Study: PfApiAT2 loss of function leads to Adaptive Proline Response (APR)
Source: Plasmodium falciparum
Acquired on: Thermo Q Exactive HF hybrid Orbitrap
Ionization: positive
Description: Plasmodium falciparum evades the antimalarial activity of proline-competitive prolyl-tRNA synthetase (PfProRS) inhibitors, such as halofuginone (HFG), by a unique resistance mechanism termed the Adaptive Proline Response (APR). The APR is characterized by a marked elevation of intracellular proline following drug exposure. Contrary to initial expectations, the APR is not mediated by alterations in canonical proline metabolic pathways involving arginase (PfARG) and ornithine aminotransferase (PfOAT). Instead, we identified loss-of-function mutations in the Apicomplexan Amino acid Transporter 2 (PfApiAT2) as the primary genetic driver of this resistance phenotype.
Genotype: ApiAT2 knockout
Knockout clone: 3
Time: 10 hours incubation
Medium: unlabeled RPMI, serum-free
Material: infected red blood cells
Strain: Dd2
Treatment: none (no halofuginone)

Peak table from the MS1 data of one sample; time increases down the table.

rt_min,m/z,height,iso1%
6.61,772.619,6.0e5,-
6.61,90.289,5.1e5,-
6.61,86.950,1.6e6,-
6.61,86.949,6.2e5,-
6.62,89.841,2.4e6,-
6.62,794.567,1.9e6,47
6.62,770.602,8.1e5,48
6.62,773.622,2.9e5,-
6.62,90.401,2.9e5,-
6.62,74.096,2.5e6,-
6.62,87.622,1.6e6,-
6.62,87.062,9.6e5,-
6.62,86.727,7.8e5,-
6.62,87.509,7.8e5,-
6.62,90.289,5.8e5,-
6.62,89.951,5.1e5,-
6.62,87.061,3.7e5,-
6.62,86.725,3.1e5,-
6.62,738.540,2.9e5,-
6.62,792.552,2.7e5,-
6.63,798.597,1.3e6,50
6.63,87.175,7.2e5,-
6.63,768.587,2.4e6,48
6.63,140.143,5.0e5,-
6.63,86.838,3.6e5,-
6.64,758.602,5.5e5,42
6.64,786.674,4.5e5,-
6.64,788.673,4.5e5,-
6.64,87.734,2.4e6,-
6.64,87.733,7.0e5,-
6.64,740.557,3.4e5,57
6.65,87.397,1.2e6,-
6.65,768.551,5.6e5,-
6.65,778.537,4.0e5,48
6.65,742.573,1.9e6,47
6.66,87.510,1.9e6,-
6.66,87.621,1.7e6,-
6.66,792.626,4.2e5,-
6.67,84.506,8.9e5,-
6.67,87.846,6.2e5,-
6.68,87.175,1.9e6,-
6.68,730.573,1.9e6,48
6.68,87.286,8.5e5,-
6.68,728.557,3.9e5,47
6.68,197.151,3.6e5,-
6.68,84.507,2.2e6,-
6.68,752.520,2.7e5,-
6.69,86.065,5.2e5,-
6.69,771.570,4.4e5,-
6.70,84.283,1.7e6,-
6.70,716.557,5.5e5,50
6.71,184.073,2.4e6,8
6.71,84.731,1.2e6,-
6.71,770.567,9.3e5,-
6.71,84.283,8.4e5,-
6.71,761.514,8.4e5,-
6.72,74.096,7.1e5,-
6.72,84.618,2.2e6,-
6.72,190.144,7.2e5,-
6.72,190.395,3.7e5,-
6.73,81.616,2.9e5,-
6.75,81.393,1.6e6,-
6.75,764.599,1.3e6,-
6.75,82.951,6.8e5,-
6.75,84.060,5.5e5,-
6.75,424.341,4.0e5,-
6.75,414.357,4.6e5,-
6.75,745.591,3.3e5,-
6.75,83.062,2.9e5,-
6.75,84.732,2.7e5,-
6.76,74.096,2.4e6,-
6.76,690.541,2.7e5,50
6.76,81.729,2.1e6,-
6.76,81.728,7.8e5,-
6.76,81.392,6.3e5,-
6.77,749.586,2.4e6,24
6.77,81.393,2.3e6,-
6.77,81.505,9.4e5,-
6.77,81.840,4.8e5,-
6.77,81.170,3.4e5,-
6.77,769.552,3.2e5,-
6.77,81.616,2.3e6,-
6.77,754.534,1.2e6,58
6.77,183.640,3.4e5,-
6.77,704.555,2.7e5,-
6.78,743.540,4.9e5,-
6.78,130.159,1.6e6,-
6.78,80.060,6.1e5,-
6.78,793.615,1.9e6,48
6.78,174.136,1.5e6,-
6.78,791.597,6.4e5,48
6.78,718.572,4.6e5,63
6.78,80.172,2.8e5,-
6.79,742.536,1.1e6,-
6.79,774.561,5.5e5,47
6.79,72.081,3.9e5,-
6.79,102.091,2.9e5,-
6.79,146.165,1.5e6,-
6.79,147.076,1.0e6,-
6.79,128.131,6.9e5,-
6.79,798.562,4.5e5,45
6.80,78.503,1.3e6,-
6.80,78.502,4.9e5,-
6.80,78.614,4.9e5,-
6.80,779.598,3.7e5,50
6.80,765.583,1.1e6,41
6.80,78.502,6.2e5,-
6.81,164.091,5.2e5,-
6.82,182.985,1.2e6,-
6.82,102.128,1.0e6,-
6.82,371.326,1.3e6,21
6.82,692.521,1.2e6,40
6.82,141.958,1.0e6,-
6.82,159.969,4.3e5,-
6.82,184.169,3.0e5,14
6.83,147.076,1.7e6,-
6.83,127.125,9.2e5,-
6.83,130.050,4.2e5,-
6.83,430.374,3.2e5,-
6.83,72.081,4.4e5,-
6.83,386.325,4.4e5,21
6.83,149.059,2.6e5,-
6.84,260.106,2.1e6,11
6.84,102.128,1.1e6,-
6.84,83.060,4.8e5,-
6.85,173.130,2.2e6,-
6.85,147.076,1.6e6,-
6.85,138.127,1.3e6,-
6.85,186.230,2.6e5,-
6.85,678.505,1.6e6,41
6.85,778.593,5.7e5,-
6.85,776.577,5.3e5,57
6.85,221.092,3.3e5,16
6.86,127.125,1.8e6,3
6.86,218.100,1.1e6,10
6.86,75.100,7.3e5,-
6.86,210.050,6.8e5,12
6.86,301.284,5.1e5,-
6.86,102.128,1.2e6,-
6.86,214.085,6.9e5,-
6.86,186.213,3.0e5,-
6.87,157.110,2.6e5,-
6.87,196.118,2.7e5,15
6.88,118.065,7.7e5,-
6.88,144.982,6.1e5,-
6.88,72.081,5.5e5,-
6.88,564.358,3.3e5,28
6.88,369.084,2.7e5,-
6.89,104.107,7.3e5,-
6.89,87.055,3.5e5,-
6.89,147.076,2.2e6,7
6.90,372.310,4.2e5,-
6.90,284.331,1.8e6,-
6.90,163.133,1.4e6,-
6.90,201.123,7.5e5,-
6.90,118.086,3.5e5,-
6.90,174.149,3.5e5,12
6.91,87.055,4.0e5,-
6.91,202.216,1.5e6,-
6.92,231.170,1.1e6,15
6.92,72.081,6.5e5,4
6.92,129.139,1.4e6,-
6.92,118.065,8.2e5,-
6.92,144.982,6.7e5,-
6.93,102.128,1.3e6,-
6.93,139.131,2.3e6,5
6.93,130.097,7.0e5,10
6.93,247.166,3.0e5,-
6.93,107.070,2.8e5,-
6.93,116.107,2.6e5,-
6.95,102.128,1.3e6,-
6.95,147.168,1.1e6,-
6.95,83.060,9.4e5,5
6.95,230.140,4.3e5,15
6.95,186.230,3.2e5,-
6.95,288.289,2.8e5,32
6.95,165.054,1.9e6,10
6.95,136.075,9.7e5,11
6.95,226.045,8.6e5,11
6.95,75.100,1.0e6,-
6.96,130.086,1.7e6,7
6.96,129.139,1.5e6,-
6.96,158.154,4.6e5,-
6.96,131.162,4.0e5,-
6.96,285.334,4.0e5,14
6.96,112.112,3.6e5,10
6.96,188.228,3.5e5,-
6.97,365.277,9.6e5,21
6.97,118.065,6.6e5,-
6.97,200.085,4.3e5,14
6.97,204.226,3.2e5,-
6.97,402.343,3.1e5,23
6.97,144.982,7.0e5,-
6.97,146.980,3.4e5,-
6.98,240.232,2.9e5,14
6.99,343.295,2.5e6,23
6.99,114.092,2.8e5,-
6.99,292.132,2.1e6,13
6.99,101.071,1.6e6,-
6.99,163.133,1.6e6,-
6.99,186.215,4.0e5,-
6.99,214.081,3.2e5,-
6.99,72.081,5.2e5,8
7.00,616.175,4.0e5,42
7.00,141.000,1.6e6,-
7.00,214.079,3.3e5,-
7.01,129.139,1.1e6,-
7.01,231.116,5.8e5,-
7.02,118.065,7.0e5,-
7.02,86.096,6.1e5,-
7.02,226.951,4.7e5,-
7.03,90.519,4.0e5,-
7.04,246.090,5.9e5,10
7.04,90.091,4.0e5,-
7.04,150.127,3.4e5,-
7.05,90.407,1.5e6,-
7.05,90.406,6.7e5,-
7.05,398.339,5.5e5,50
7.06,90.520,8.2e5,-
7.06,90.518,3.4e5,-
7.07,90.408,1.6e6,-
7.07,700.451,4.6e5,-
7.08,90.184,7.1e5,-
7.08,90.296,3.5e5,-
7.08,678.468,2.0e6,42
7.08,184.073,1.7e6,-
7.08,799.667,1.5e6,-
7.08,90.183,3.1e5,-
7.09,694.463,5.9e5,43
7.10,797.651,3.4e5,56
7.10,787.666,2.6e6,42
7.10,147.076,2.0e6,6
7.10,104.107,8.3e5,6
7.11,676.453,7.1e5,40
7.11,176.066,2.2e6,7
7.12,165.113,1.8e6,-
7.12,141.958,4.8e5,-
7.12,122.081,4.0e5,-
7.12,182.985,4.8e5,-
7.13,783.635,8.7e5,54
7.13,192.159,7.1e5,10
7.13,150.058,4.6e5,-
7.13,246.090,4.0e5,11
7.13,759.635,7.7e5,-
7.14,267.133,2.7e5,-
7.15,214.085,6.0e5,-
7.15,760.637,4.1e5,-
7.15,664.454,3.9e5,-
7.15,757.620,1.3e6,49
7.15,102.128,1.0e6,-
7.15,118.123,3.5e5,-
7.16,129.139,1.0e6,-
7.16,147.168,5.8e5,6
7.16,133.032,6.0e5,-
7.16,72.081,4.0e5,7
7.17,186.214,3.5e5,-
7.18,129.139,9.1e5,-
7.19,163.133,1.4e6,-
7.19,133.032,8.4e5,6
7.19,214.085,6.0e5,-
7.19,667.436,4.6e5,22
7.19,90.977,3.6e5,-
7.19,194.022,3.4e5,-
7.19,104.053,3.3e5,-
7.20,166.117,3.3e5,-
7.20,666.433,1.1e6,-
7.21,672.420,9.2e5,38
7.22,753.586,9.5e5,47
7.22,144.982,7.1e5,-
7.22,124.087,6.0e5,-
7.22,72.081,3.5e5,-
7.22,186.213,3.1e5,-
7.22,186.213,3.1e5,-
7.22,706.588,1.6e6,24
7.22,176.066,1.3e6,8
7.23,728.570,4.4e5,-
7.23,752.574,3.6e5,-
7.24,278.116,3.7e5,-
7.25,104.107,8.5e5,-
7.25,751.570,7.8e5,-
7.25,147.076,6.7e5,-
7.25,83.060,4.5e5,-
7.25,78.172,3.4e5,-
7.25,102.128,8.2e5,-
7.25,124.087,5.7e5,-
7.25,260.124,4.8e5,13
7.26,739.571,4.1e5,42
7.27,717.589,1.9e6,43
7.27,90.977,5.0e5,-
7.27,214.085,6.6e5,-
7.27,182.985,6.5e5,-
7.27,141.958,6.1e5,-
7.27,80.615,4.2e5,-
7.27,159.969,2.8e5,-
7.27,636.422,4.9e5,39
7.27,741.528,3.6e5,39
7.27,715.573,3.1e5,-
7.28,104.107,9.0e5,-
7.29,78.172,1.5e6,-
7.29,78.285,1.5e6,-
7.29,158.964,1.4e6,-
7.29,78.284,6.1e5,-
7.29,78.397,2.7e5,-
7.29,726.056,1.0e6,11
7.29,80.615,3.0e5,-
7.30,217.154,2.6e5,-
7.30,132.102,1.7e6,-
7.30,86.096,1.2e6,-
7.31,80.616,9.2e5,-
7.31,80.728,3.8e5,-
7.31,677.557,3.0e5,40
7.31,343.285,1.1e6,44
7.31,80.948,3.2e5,-
7.32,689.557,2.6e6,44
7.32,723.539,2.2e6,47
7.33,675.541,7.0e5,43
7.33,791.526,6.3e5,49
7.33,442.260,2.6e5,-
7.34,104.107,1.7e6,-
7.34,188.070,2.9e5,-
7.34,712.542,7.9e5,29
7.34,779.526,6.4e5,41
7.35,247.144,1.7e6,22
7.35,123.092,6.4e5,-
7.36,711.539,2.1e6,-
7.36,697.523,2.6e6,43
7.36,337.113,4.7e5,-
7.36,703.363,4.0e5,-
7.36,765.510,1.0e6,41
7.36,277.098,4.9e5,-
7.36,220.167,3.1e5,-
7.38,500.905,7.0e5,-
7.38,237.074,7.7e5,-
7.39,185.115,1.9e6,-
7.39,668.869,9.7e5,-
7.39,232.115,4.7e5,-
7.39,736.856,2.5e6,10
7.39,771.350,8.4e5,147
7.39,70.540,5.7e5,-
7.39,78.095,4.9e5,-
7.39,85.649,4.1e5,-
7.39,93.203,3.6e5,-
7.40,238.067,3.4e5,-
7.40,737.357,5.1e5,-
7.40,772.853,4.1e5,-
7.41,158.955,2.8e5,-
7.42,90.974,6.6e5,-
7.42,132.003,6.1e5,-
7.42,669.370,3.3e5,-
7.43,203.223,8.7e5,13
7.43,129.139,3.2e5,-
7.43,90.979,8.4e5,-
7.43,158.958,5.5e5,-
7.44,304.058,3.6e5,-
7.44,226.966,6.5e5,-
7.44,158.973,2.7e5,-
7.44,218.151,2.6e5,-
7.44,90.981,2.6e5,-
7.45,90.979,1.5e6,-
7.45,90.980,6.4e5,-
7.45,90.982,2.8e5,-
7.48,146.165,2.0e6,-
7.48,130.159,2.0e6,-
7.49,72.081,9.2e5,-
7.50,186.213,3.3e5,-
7.50,216.922,7.8e5,-
7.50,80.948,4.0e5,-
7.50,327.090,3.1e5,21
7.50,218.919,2.9e5,-
7.50,114.128,2.7e5,-
7.51,118.086,2.0e6,-
7.52,261.144,1.4e6,11
7.52,283.126,7.6e5,14
7.52,226.947,4.2e5,-
7.52,305.108,3.6e5,14
7.52,145.108,3.0e5,-
7.52,118.123,5.7e5,-
7.52,151.084,2.8e5,-
7.52,186.230,2.7e5,-
7.53,332.121,4.2e5,13
7.53,144.982,9.9e5,-
7.54,142.948,2.4e6,-
7.54,233.113,1.1e6,10
7.54,310.139,4.9e5,-
7.54,255.095,4.6e5,-
7.54,277.076,3.1e5,-
7.55,214.100,2.7e5,-
7.55,298.024,2.1e6,8
7.55,313.074,4.0e5,14
7.55,230.037,2.8e5,-
7.56,229.154,1.7e6,10
7.56,269.110,1.5e6,11
7.56,118.123,1.0e6,9
7.56,291.092,6.8e5,12
7.56,238.087,3.3e5,-
7.56,195.003,2.9e5,-
7.56,306.075,2.0e6,9
7.56,377.148,3.9e5,-
7.56,186.213,3.5e5,-
7.56,638.438,3.2e5,40
